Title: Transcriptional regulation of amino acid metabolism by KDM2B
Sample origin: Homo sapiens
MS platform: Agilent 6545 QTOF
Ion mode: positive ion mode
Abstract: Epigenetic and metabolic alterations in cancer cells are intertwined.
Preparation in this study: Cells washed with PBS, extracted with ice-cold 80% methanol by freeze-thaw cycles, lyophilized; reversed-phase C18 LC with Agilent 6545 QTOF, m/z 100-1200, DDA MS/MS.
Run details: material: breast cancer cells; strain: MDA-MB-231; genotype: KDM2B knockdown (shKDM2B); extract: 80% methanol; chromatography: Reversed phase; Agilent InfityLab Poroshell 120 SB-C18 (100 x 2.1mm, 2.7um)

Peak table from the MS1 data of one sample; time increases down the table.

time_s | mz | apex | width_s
468 | 907.8715 | 6.5e5 | 6
468 | 908.2714 | 6.5e5 | 6
468 | 595.1826 | 6.3e5 | 5
468 | 792.5729 | 6.0e5 | 5
468 | 648.9114 | 5.9e5 | 4
468 | 567.9232 | 5.8e5 | 6
468 | 1188.8589 | 5.7e5 | 5
468 | 648.7681 | 5.5e5 | 5
468 | 1188.6059 | 5.2e5 | 5
468 | 795.2416 | 5.1e5 | 5
468 | 1134.8357 | 4.9e5 | 4
468 | 908.4714 | 4.6e5 | 6
468 | 649.1978 | 4.4e5 | 6
468 | 567.7981 | 4.2e5 | 6
468 | 954.6895 | 4.0e5 | 5
468 | 679.4913 | 3.9e5 | 6
468 | 682.0680 | 3.8e5 | 4
468 | 756.7274 | 3.8e5 | 5
468 | 568.1738 | 3.6e5 | 4
468 | 681.6374 | 3.4e5 | 5
468 | 680.3508 | 3.3e5 | 5
468 | 594.6802 | 3.1e5 | 4
468 | 1135.3393 | 3.0e5 | 6
468 | 681.9241 | 2.8e5 | 6
468 | 908.6722 | 2.8e5 | 6
468 | 596.5588 | 2.7e5 | 7
468 | 648.6239 | 2.5e5 | 6
468 | 649.3398 | 2.5e5 | 5
468 | 567.6728 | 2.3e5 | 5
468 | 1188.3567 | 2.1e5 | 5
468 | 651.0559 | 2.1e5 | 5
468 | 650.9123 | 2.0e5 | 6
468 | 596.9350 | 1.9e5 | 6
468 | 527.1630 | 1.8e5 | 7
468 | 759.2290 | 1.7e5 | 6
468 | 651.1990 | 1.7e5 | 4
468 | 911.2760 | 1.7e5 | 4
468 | 1138.3430 | 1.6e5 | 6
469 | 950.8842 | 8.6e5 | 5
469 | 680.0662 | 7.1e5 | 5
469 | 954.4908 | 4.7e5 | 5
469 | 378.8595 | 4.4e5 | 11
469 | 596.8091 | 3.3e5 | 6
469 | 681.7810 | 3.3e5 | 4
469 | 910.6761 | 2.3e5 | 4
469 | 677.0626 | 2.0e5 | 4
469 | 466.0487 | 3.2e5 | 4
469 | 595.4334 | 2.7e5 | 4
469 | 394.1968 | 2.3e5 | 4
469 | 595.5582 | 2.3e5 | 5
469 | 569.6744 | 1.7e5 | 6
469 | 419.0567 | 1.7e5 | 4
469 | 480.0281 | 1.6e5 | 4
470 | 435.0296 | 3.7e5 | 5
470 | 357.0864 | 3.7e5 | 5
472 | 446.2580 | 2.7e5 | 5
472 | 277.1172 | 2.2e5 | 5
473 | 415.2529 | 3.8e5 | 5
473 | 412.2079 | 2.5e5 | 6
473 | 476.2870 | 1.9e5 | 5
473 | 277.6350 | 1.7e5 | 4
474 | 460.3105 | 2.5e5 | 5
474 | 540.2475 | 2.2e5 | 4
474 | 260.1484 | 1.9e5 | 42
474 | 206.0807 | 4.1e5 | 4
475 | 332.6562 | 7.3e5 | 59
475 | 158.1535 | 2.4e5 | 24
475 | 314.1957 | 2.3e5 | 14
475 | 332.9912 | 1.6e5 | 45
476 | 274.1643 | 1.1e6 | 20
476 | 286.1641 | 2.7e5 | 19
476 | 427.9108 | 5.8e5 | 13
477 | 217.1064 | 4.3e5 | 6
477 | 276.1797 | 3.5e5 | 68
477 | 527.2949 | 1.9e5 | 3
477 | 659.1172 | 1.8e5 | 3
478 | 302.1956 | 9.0e5 | 19
478 | 248.1483 | 3.4e5 | 69
478 | 320.1692 | 2.4e5 | 49
479 | 231.1698 | 4.6e5 | 4
479 | 186.1119 | 4.5e5 | 5
479 | 113.0598 | 4.2e5 | 6
479 | 233.1855 | 3.8e5 | 6
479 | 249.4933 | 9.8e5 | 50
479 | 188.1274 | 4.3e5 | 6
479 | 316.1746 | 1.7e5 | 29
479 | 215.1534 | 1.7e5 | 53
479 | 269.1378 | 1.5e5 | 25
480 | 826.2596 | 2.7e5 | 6
480 | 988.5119 | 1.6e5 | 4
481 | 620.0350 | 1.3e6 | 5
481 | 991.3117 | 3.9e5 | 5
481 | 991.5121 | 3.4e5 | 5
481 | 991.1083 | 3.3e5 | 4
481 | 465.2773 | 3.0e5 | 4
481 | 991.7123 | 2.8e5 | 5
481 | 465.5273 | 2.8e5 | 5
481 | 988.1086 | 2.3e5 | 6
481 | 667.0917 | 2.1e5 | 4
481 | 991.9121 | 2.0e5 | 4
481 | 987.9100 | 1.9e5 | 5
481 | 706.0796 | 1.6e5 | 6
481 | 988.3121 | 1.9e5 | 8
481 | 826.5925 | 1.8e5 | 4
482 | 120.0806 | 2.1e5 | 4
482 | 457.2517 | 2.1e5 | 4
483 | 497.4785 | 5.0e5 | 49
485 | 308.7901 | 4.9e5 | 15
486 | 346.1856 | 2.0e5 | 55
486 | 216.1485 | 1.9e5 | 10
486 | 516.3017 | 1.6e5 | 3
488 | 212.5978 | 2.2e5 | 4
488 | 410.1736 | 4.7e5 | 4
488 | 394.1786 | 1.7e5 | 4
489 | 231.1224 | 1.7e5 | 11
490 | 236.1122 | 7.0e5 | 5
490 | 481.2100 | 3.1e5 | 4
490 | 264.1434 | 2.9e5 | 5
490 | 266.1591 | 2.7e5 | 13
491 | 332.2063 | 1.7e5 | 5
492 | 475.2391 | 1.9e5 | 5
493 | 206.1958 | 1.8e5 | 8
494 | 306.2265 | 2.4e5 | 15
494 | 905.3778 | 1.7e5 | 8
495 | 218.1378 | 3.8e5 | 32
495 | 332.1691 | 1.9e5 | 16
495 | 784.6613 | 1.8e5 | 8
495 | 599.3432 | 1.7e5 | 5
496 | 257.1849 | 6.0e5 | 7
496 | 334.1849 | 2.2e5 | 61
496 | 905.2252 | 2.1e5 | 8
497 | 490.2842 | 1.7e5 | 5
498 | 392.1606 | 6.3e5 | 4
498 | 459.2793 | 2.5e5 | 5
498 | 529.2292 | 1.9e5 | 4
498 | 342.2380 | 1.7e5 | 5
498 | 520.3131 | 1.6e5 | 5
499 | 1037.5006 | 2.5e5 | 6
499 | 830.1995 | 2.2e5 | 5
499 | 1037.2466 | 2.0e5 | 4
500 | 292.1743 | 2.0e5 | 46
500 | 136.0213 | 2.6e5 | 22
502 | 859.9180 | 1.6e5 | 5
502 | 226.1581 | 4.9e5 | 6
502 | 947.9620 | 2.9e5 | 4
502 | 360.2364 | 2.7e5 | 3
502 | 758.9704 | 2.1e5 | 6
502 | 460.1200 | 1.9e5 | 4
502 | 758.7707 | 1.7e5 | 4
503 | 948.2113 | 3.9e5 | 4
503 | 559.3026 | 1.6e5 | 4
504 | 290.1950 | 5.6e5 | 22
504 | 194.1172 | 4.6e5 | 76
504 | 313.1537 | 2.7e5 | 4
504 | 309.2822 | 1.7e5 | 5
505 | 745.4012 | 7.6e5 | 5
505 | 276.1437 | 5.8e5 | 12
505 | 546.3077 | 2.5e5 | 5
505 | 182.1899 | 2.0e5 | 6
505 | 304.1746 | 7.7e5 | 13
505 | 183.1009 | 2.2e5 | 213
507 | 204.1223 | 9.0e5 | 6
507 | 438.2293 | 4.7e5 | 3
507 | 192.1223 | 3.6e5 | 8
507 | 158.1535 | 2.4e5 | 25
507 | 203.1273 | 2.2e5 | 8
507 | 466.2620 | 2.1e5 | 4
507 | 189.1115 | 1.7e5 | 8
507 | 111.0805 | 2.6e5 | 45
507 | 560.3262 | 2.2e5 | 4
507 | 195.0171 | 1.7e5 | 169
509 | 201.1117 | 1.8e5 | 34
510 | 316.1747 | 1.6e5 | 11
511 | 128.1068 | 5.3e5 | 358
512 | 109.1013 | 5.8e5 | 6
513 | 176.1430 | 2.6e5 | 87
514 | 434.2733 | 2.1e5 | 15
514 | 406.2431 | 1.7e5 | 15
515 | 299.6249 | 6.5e5 | 27
515 | 332.2062 | 3.9e5 | 57
515 | 360.2366 | 3.7e5 | 9
515 | 276.1796 | 3.6e5 | 11
516 | 575.1294 | 4.2e5 | 4
516 | 448.9341 | 2.7e5 | 22
516 | 219.1489 | 1.6e5 | 6
517 | 657.7286 | 3.0e5 | 4
517 | 191.1535 | 2.8e5 | 313
519 | 160.0051 | 4.2e5 | 101
519 | 232.1538 | 3.2e5 | 29
519 | 534.3117 | 1.7e5 | 5
519 | 182.0230 | 4.5e5 | 8
519 | 503.3055 | 1.9e5 | 4
520 | 359.2278 | 8.0e5 | 4
520 | 224.9706 | 1.7e5 | 15
521 | 549.9117 | 2.0e5 | 6
521 | 336.2002 | 1.8e5 | 17
521 | 320.2058 | 2.5e5 | 43
521 | 190.1070 | 1.9e5 | 5
523 | 761.1909 | 4.5e5 | 5
523 | 382.0977 | 4.1e5 | 5
